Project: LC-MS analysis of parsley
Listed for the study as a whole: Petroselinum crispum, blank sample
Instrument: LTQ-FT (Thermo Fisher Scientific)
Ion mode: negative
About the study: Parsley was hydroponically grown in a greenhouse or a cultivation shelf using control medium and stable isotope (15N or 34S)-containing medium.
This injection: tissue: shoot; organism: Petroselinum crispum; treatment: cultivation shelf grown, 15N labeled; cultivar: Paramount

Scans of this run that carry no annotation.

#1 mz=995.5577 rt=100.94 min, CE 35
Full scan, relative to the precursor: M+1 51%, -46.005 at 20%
(596.4841 2.2); (858.4788 2.1); (873.7014 3.1); (930.9723 100.0); (933.4730 2.3);
(951.0796 4.2); (959.5364 3.5); (977.0825 4.1); (977.8740 4.9)

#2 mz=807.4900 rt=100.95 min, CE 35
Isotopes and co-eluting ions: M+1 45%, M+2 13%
(530.6129 15.5); (731.8022 15.3); (743.7931 23.3); (749.9557 16.8); (752.0151 17.9);
(761.6059 100.0); (762.4703 96.1); (763.3686 15.4); (789.8063 85.9); (790.5411 19.1)

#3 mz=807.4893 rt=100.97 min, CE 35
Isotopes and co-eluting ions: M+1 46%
(475.3560 2.3); (654.2839 2.2); (749.8474 3.3); (758.6100 3.3); (760.4207 100.0);
(761.4448 37.4); (789.3109 8.9)

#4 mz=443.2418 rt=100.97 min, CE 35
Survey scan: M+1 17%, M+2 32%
(243.1004 10.5); (307.2772 18.1); (337.2205 14.9); (353.2980 17.2); (369.4574 100.0);
(387.3874 41.3); (399.4559 16.8); (407.3180 59.9); (424.5110 20.3); (425.4359 39.4)

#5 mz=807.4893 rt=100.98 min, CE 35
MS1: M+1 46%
(491.4565 18.7); (537.2300 8.2); (745.6213 7.0); (760.6722 22.8); (761.3774 67.8);
(762.4999 100.0); (771.8267 12.2); (772.7339 10.5); (789.7250 29.3); (790.7033 20.0)

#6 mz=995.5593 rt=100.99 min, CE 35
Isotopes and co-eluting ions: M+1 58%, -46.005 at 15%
(931.0095 100.0); (949.4287 6.2); (950.7310 5.5); (959.6371 2.4); (976.6793 6.8);
(978.2192 2.7)

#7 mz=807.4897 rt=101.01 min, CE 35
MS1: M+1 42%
(511.2815 4.9); (731.7227 7.3); (733.5953 3.7); (758.9550 6.5); (760.5232 100.0);
(761.5093 46.1); (774.7598 3.5); (778.2923 5.3); (788.5209 5.8); (789.8061 7.7)

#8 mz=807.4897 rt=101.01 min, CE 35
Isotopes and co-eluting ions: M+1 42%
(478.5081 8.6); (485.2650 12.9); (524.3430 10.9); (716.5745 9.7); (743.5945 8.7);
(748.7544 18.1); (761.5654 100.0); (762.4441 47.3); (789.6241 19.7); (790.8002 10.3)

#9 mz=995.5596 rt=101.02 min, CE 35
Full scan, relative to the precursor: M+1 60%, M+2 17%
(417.3096 2.6); (895.4329 3.3); (915.2715 2.1); (930.9956 100.0); (941.1079 2.4);
(949.4497 6.0); (951.0261 9.9); (958.7611 4.9); (977.6558 4.0)

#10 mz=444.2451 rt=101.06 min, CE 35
(351.2358 13.3); (387.4282 100.0); (388.3813 39.1); (389.4117 22.6); (400.3695 20.3);
(407.4106 21.3); (415.7421 22.5); (416.9665 11.2); (425.4247 50.5); (426.6629 27.9)

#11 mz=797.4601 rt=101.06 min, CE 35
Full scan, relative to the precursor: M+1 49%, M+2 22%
(275.2557 4.1); (293.3301 8.1); (441.4509 3.9); (529.5930 3.1); (749.6006 6.5);
(750.6604 100.0); (751.5857 71.0); (753.6151 9.7); (761.2311 3.0); (778.8620 11.4)

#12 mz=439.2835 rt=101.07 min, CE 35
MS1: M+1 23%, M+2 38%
(277.2947 7.6); (349.1372 22.4); (351.3364 14.2); (377.4034 36.5); (395.4411 40.2);
(403.1531 28.3); (408.9122 8.9); (420.7214 18.3); (421.4915 100.0); (422.4749 8.4)

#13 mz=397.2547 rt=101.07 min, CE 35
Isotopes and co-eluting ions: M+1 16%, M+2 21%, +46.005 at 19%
(325.3560 36.2); (335.3105 41.6); (339.3303 16.1); (343.2190 45.1); (351.3515 37.3);
(353.1875 44.1); (355.0644 15.8); (361.3246 17.1); (377.3910 18.7); (379.3622 100.0)

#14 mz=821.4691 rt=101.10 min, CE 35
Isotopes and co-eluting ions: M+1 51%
(277.3416 3.3); (677.4247 5.3); (761.0109 3.3); (774.7502 11.6); (775.4682 100.0);
(777.6451 2.3); (802.1485 4.6); (802.9317 2.4); (803.7841 4.5); (804.7532 2.3)

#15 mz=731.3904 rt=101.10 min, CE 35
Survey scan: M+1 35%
(687.5153 100.0)

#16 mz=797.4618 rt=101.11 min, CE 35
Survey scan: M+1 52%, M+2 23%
(231.0403 4.0); (541.4623 5.8); (718.9339 5.1); (721.2115 4.0); (725.7341 5.8);
(750.6013 100.0); (751.6575 48.9); (753.3090 4.2); (761.4566 6.0); (779.3293 8.3)

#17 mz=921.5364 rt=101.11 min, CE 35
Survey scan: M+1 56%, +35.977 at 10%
(683.6541 2.9); (701.5401 6.8); (757.6443 7.6); (774.5530 3.4); (775.6625 100.0);
(829.5849 9.0); (847.5617 14.5)

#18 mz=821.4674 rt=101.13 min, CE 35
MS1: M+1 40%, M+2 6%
(249.1851 2.6); (445.5156 3.6); (677.5113 6.5); (774.8644 16.8); (775.4704 100.0);
(784.8043 3.4); (785.8795 2.3); (802.4400 6.5); (803.5026 5.2); (821.4559 9.8)

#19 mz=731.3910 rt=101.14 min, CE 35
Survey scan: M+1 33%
(687.4689 100.0)

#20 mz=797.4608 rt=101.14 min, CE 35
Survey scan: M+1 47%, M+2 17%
(293.2596 27.3); (421.2307 12.5); (649.4828 6.6); (700.7847 6.5); (750.6265 100.0);
(751.5493 66.7); (753.3805 14.8); (761.2558 14.6); (778.5753 8.0); (779.6935 11.7)

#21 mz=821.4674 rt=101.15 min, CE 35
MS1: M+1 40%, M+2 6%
(249.0478 5.0); (582.4018 7.6); (677.9349 7.1); (775.3068 51.2); (776.3626 100.0);
(777.6547 6.0); (786.7431 5.7); (803.5904 8.5); (804.7099 9.7); (805.6376 4.9)

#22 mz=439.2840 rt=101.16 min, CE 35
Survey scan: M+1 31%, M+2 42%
(256.2865 13.2); (257.1801 10.9); (264.2597 18.7); (293.1086 12.2); (377.3609 46.8);
(379.3978 21.2); (395.4293 76.4); (420.1371 22.4); (421.3138 100.0); (423.3866 12.2)

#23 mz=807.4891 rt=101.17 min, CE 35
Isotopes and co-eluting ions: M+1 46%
(697.7289 16.1); (705.3309 31.5); (745.1979 28.0); (749.5797 18.3); (755.2658 30.2);
(762.3249 45.6); (763.4191 100.0); (765.5071 15.6); (773.0277 16.1); (791.4583 63.5)

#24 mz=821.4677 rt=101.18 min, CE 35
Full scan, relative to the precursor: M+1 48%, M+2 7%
(551.6977 3.6); (582.3886 5.1); (727.9740 3.8); (760.0378 4.2); (765.1966 4.3);
(775.3726 84.8); (776.4914 100.0); (786.7021 4.9); (804.0792 23.5); (804.8853 9.0)

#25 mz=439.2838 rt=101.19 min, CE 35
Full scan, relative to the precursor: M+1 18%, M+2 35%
(265.1856 7.1); (269.3019 5.8); (309.3292 6.0); (323.2266 12.3); (363.2725 4.9);
(377.2962 26.7); (392.9289 4.8); (395.4008 32.8); (403.2355 7.0); (421.3286 100.0)

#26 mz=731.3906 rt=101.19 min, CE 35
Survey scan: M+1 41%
(687.4904 100.0); (713.5230 3.0)

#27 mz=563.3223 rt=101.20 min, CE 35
(255.3081 17.4); (269.0578 100.0); (270.0302 4.3); (311.0635 2.6); (431.2357 17.6);
(432.3085 2.3); (443.2081 4.7); (545.6133 3.4)

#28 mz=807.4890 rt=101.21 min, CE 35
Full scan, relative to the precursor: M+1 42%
(347.2544 16.1); (437.4571 21.6); (454.4425 11.8); (517.3511 20.7); (643.9226 16.3);
(662.2006 13.0); (693.6810 15.6); (763.3614 100.0); (765.6597 56.2); (791.7224 43.0)

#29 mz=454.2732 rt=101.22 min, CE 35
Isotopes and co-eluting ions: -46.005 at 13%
(407.3525 17.2); (408.3213 100.0); (435.2839 3.6); (436.2034 7.0)

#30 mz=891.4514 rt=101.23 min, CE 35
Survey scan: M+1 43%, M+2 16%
(637.3997 28.8); (639.8774 15.1); (743.6435 27.9); (744.5278 35.8); (745.5180 21.6);
(844.8565 23.0); (847.4392 24.4); (873.3085 100.0); (875.3152 15.8); (875.9521 24.8)
